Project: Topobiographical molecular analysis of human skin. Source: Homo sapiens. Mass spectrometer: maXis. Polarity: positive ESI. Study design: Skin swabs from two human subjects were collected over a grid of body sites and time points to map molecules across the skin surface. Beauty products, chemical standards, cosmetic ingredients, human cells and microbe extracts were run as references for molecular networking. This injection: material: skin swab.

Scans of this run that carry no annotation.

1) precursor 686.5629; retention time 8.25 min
mz, norm. int.
125.0958, 22.8
171.0981, 15.2
227.1278, 75.0
397.2214, 86.2
398.2264, 16.6
415.2313, 100.0
416.2350, 30.8
483.3657, 43.9
653.4600, 66.0
654.4620, 25.8

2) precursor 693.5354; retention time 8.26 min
mz, norm. int.
107.0859, 48.4
125.0969, 72.5
381.1143, 50.5
398.2276, 78.0
399.2289, 53.8
415.2332, 61.5
416.2364, 54.9
417.2303, 70.3
655.4675, 65.9
691.4323, 100.0

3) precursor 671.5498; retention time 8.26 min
mz, norm. int.
125.0939, 25.1
171.0993, 26.3
227.1290, 100.0
397.2231, 78.6
398.2261, 24.6
415.2345, 81.7
416.2335, 23.1
483.3661, 54.8
484.3696, 31.2
653.4604, 85.4

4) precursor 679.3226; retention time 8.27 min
mz, norm. int.
337.1039, 38.9
338.1105, 11.7
365.1352, 100.0
366.1391, 24.3
367.1409, 4.5

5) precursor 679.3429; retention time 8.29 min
mz, norm. int.
337.1045, 46.6
338.1088, 9.8
365.1342, 100.0
366.1411, 12.4
677.4589, 4.2

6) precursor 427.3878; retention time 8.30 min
mz, norm. int.
109.1005, 26.6
121.0998, 23.0
149.1297, 23.4
205.1942, 38.3
207.1772, 28.0
217.1962, 33.0
267.2689, 19.9
329.2802, 23.0
407.3703, 23.8
425.3774, 100.0

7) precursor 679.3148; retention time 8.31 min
mz, norm. int.
337.1047, 53.3
338.1075, 12.0
365.1357, 100.0
366.1416, 18.6
367.1386, 8.0
663.4724, 4.6
664.5302, 4.7
677.4612, 5.6
677.4974, 7.0
677.5523, 5.3

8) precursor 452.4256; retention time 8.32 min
mz, norm. int.
95.0859, 9.5
141.0656, 9.9
214.1858, 10.3
393.3482, 16.3
415.3541, 17.5
416.3477, 14.7
417.3546, 17.9
434.3585, 100.0
435.3627, 33.3
436.3740, 13.1

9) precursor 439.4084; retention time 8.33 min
mz, norm. int.
95.0859, 54.2
109.0640, 64.4
119.0828, 49.1
135.0793, 69.5
137.0968, 100.0
147.1162, 100.0
152.1117, 55.9
155.0769, 50.8
225.1623, 47.4
269.2283, 52.5

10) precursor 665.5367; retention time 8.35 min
mz, norm. int.
177.0840, 22.2
227.1945, 19.9
353.0837, 26.3
389.2410, 22.8
457.3737, 22.2
599.4313, 34.5
600.4402, 18.7
627.4647, 21.0
662.4379, 24.6
663.4793, 100.0

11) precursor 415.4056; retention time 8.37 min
mz, norm. int.
91.0542, 52.3
95.0883, 61.3
110.0726, 65.9
131.0857, 59.1
145.0633, 54.5
160.0862, 65.9
175.1123, 100.0
243.2240, 54.5
395.3694, 75.0
413.3775, 79.5

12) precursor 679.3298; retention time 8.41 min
mz, norm. int.
337.1043, 52.6
338.1094, 7.9
339.0963, 4.6
365.1353, 100.0
366.1403, 23.7
367.1365, 4.3
379.2615, 3.4
677.4897, 5.1

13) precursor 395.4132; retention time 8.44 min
mz, norm. int.
105.0693, 39.6
133.1008, 58.2
145.1007, 72.9
147.1187, 62.2
157.1049, 51.4
159.1171, 100.0
173.1316, 65.0
201.1638, 43.5
213.1626, 50.9
255.2087, 63.3

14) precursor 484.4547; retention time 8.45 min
mz, norm. int.
99.0447, 12.4
105.0685, 13.3
113.0579, 8.7
133.0997, 11.3
134.1045, 9.8
141.1149, 14.8
175.1106, 30.1
193.1225, 31.8
211.1336, 100.0
212.1367, 11.8

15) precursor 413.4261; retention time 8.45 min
mz, norm. int.
105.0685, 26.9
144.0916, 23.2
145.1017, 21.0
159.1152, 25.8
173.1324, 33.6
177.1261, 18.5
235.2408, 31.4
395.3666, 100.0
396.3703, 38.8
411.3610, 29.2

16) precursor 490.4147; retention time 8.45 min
mz, norm. int.
111.0679, 76.5
115.1126, 64.7
233.1141, 94.1
233.1504, 70.6
235.1280, 100.0
368.3292, 67.6
403.2536, 70.6
447.3433, 64.7
449.7983, 61.8
488.3732, 94.1

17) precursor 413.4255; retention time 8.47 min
mz, norm. int.
119.0871, 13.7
123.1182, 12.8
145.1006, 14.7
159.1167, 35.6
161.1335, 14.9
177.1263, 14.5
248.2484, 13.6
395.3665, 100.0
396.3702, 44.4
411.3623, 46.6

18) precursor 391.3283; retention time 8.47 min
mz, norm. int.
105.0660, 11.0
117.0707, 12.5
121.0280, 11.6
145.0999, 7.8
147.1186, 7.8
149.0228, 100.0
167.0356, 21.4
175.1552, 7.2
187.1452, 11.3
377.3318, 7.5

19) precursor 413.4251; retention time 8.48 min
mz, norm. int.
105.0685, 24.9
131.0850, 15.4
133.0985, 13.3
149.1338, 13.3
159.1155, 21.0
173.1323, 36.4
227.1927, 12.7
395.3673, 100.0
396.3687, 29.9
411.3594, 14.8

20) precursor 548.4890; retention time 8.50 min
mz, norm. int.
115.1130, 22.0
173.1536, 28.2
269.7180, 25.5
295.2267, 52.1
337.1015, 18.0
533.4500, 30.1
539.9114, 100.0
540.4144, 39.0
542.3869, 36.8
542.8974, 40.1

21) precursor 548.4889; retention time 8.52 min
mz, norm. int.
115.1095, 28.2
173.1534, 32.1
231.1958, 31.7
269.7158, 24.3
295.2257, 46.7
337.1071, 24.3
539.9102, 100.0
540.4123, 52.5
542.3903, 42.1
542.8923, 32.4

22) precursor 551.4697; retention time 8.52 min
mz, norm. int.
115.1095, 48.4
173.1535, 38.7
295.2286, 56.8
539.9110, 59.3
540.4132, 60.0
540.9210, 36.1
542.3900, 86.4
542.8881, 36.8
548.4256, 100.0
548.9290, 86.4

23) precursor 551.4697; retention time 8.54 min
mz, norm. int.
115.1104, 62.8
214.1526, 47.6
539.9128, 65.7
540.4127, 100.0
540.9153, 69.5
542.3898, 75.2
548.4252, 64.8
548.9240, 88.6
549.4235, 64.8
549.8871, 45.7

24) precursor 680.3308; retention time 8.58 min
mz, norm. int.
337.1037, 43.8
338.1077, 10.1
339.1112, 3.8
365.1362, 100.0
366.1367, 22.3
367.1374, 3.9

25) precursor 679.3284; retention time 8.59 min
mz, norm. int.
173.1494, 4.0
233.1705, 4.3
283.2640, 4.7
337.1048, 65.3
338.1053, 11.7
339.1128, 4.3
365.1347, 100.0
366.1385, 29.7
676.4625, 5.4
677.4659, 6.6

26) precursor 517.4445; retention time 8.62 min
mz, norm. int.
100.1380, 59.1
173.0878, 52.3
227.2020, 84.1
255.2327, 100.0
295.6933, 54.5
399.1554, 54.5
452.3657, 65.9
480.4174, 63.6
514.4156, 70.4
515.3529, 68.2

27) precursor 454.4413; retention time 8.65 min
mz, norm. int.
109.0611, 4.8
135.0801, 5.3
141.1132, 5.5
196.1311, 8.7
436.3786, 100.0
436.5363, 4.7
437.3814, 29.2
438.3850, 5.9
452.3469, 4.0
452.4895, 5.7

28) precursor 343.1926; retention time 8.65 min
mz, norm. int.
105.0342, 24.6
154.2023, 6.4
163.0742, 100.0
164.0785, 11.5
165.0862, 8.8
235.2375, 7.4
291.1936, 6.1
303.1175, 6.7
341.2655, 6.4

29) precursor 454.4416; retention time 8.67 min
mz, norm. int.
105.0688, 8.4
141.1149, 9.2
154.1216, 10.1
179.1047, 19.5
196.1324, 7.6
407.3381, 8.8
436.3780, 100.0
437.3795, 45.7
438.3811, 12.0
452.4841, 8.0

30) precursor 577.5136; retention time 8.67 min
mz, norm. int.
115.1132, 65.9
173.1554, 40.9
227.2000, 63.6
231.1952, 40.9
337.1031, 77.3
568.9270, 100.0
569.4357, 89.8
569.9329, 58.0
570.4445, 58.0
571.4070, 45.5
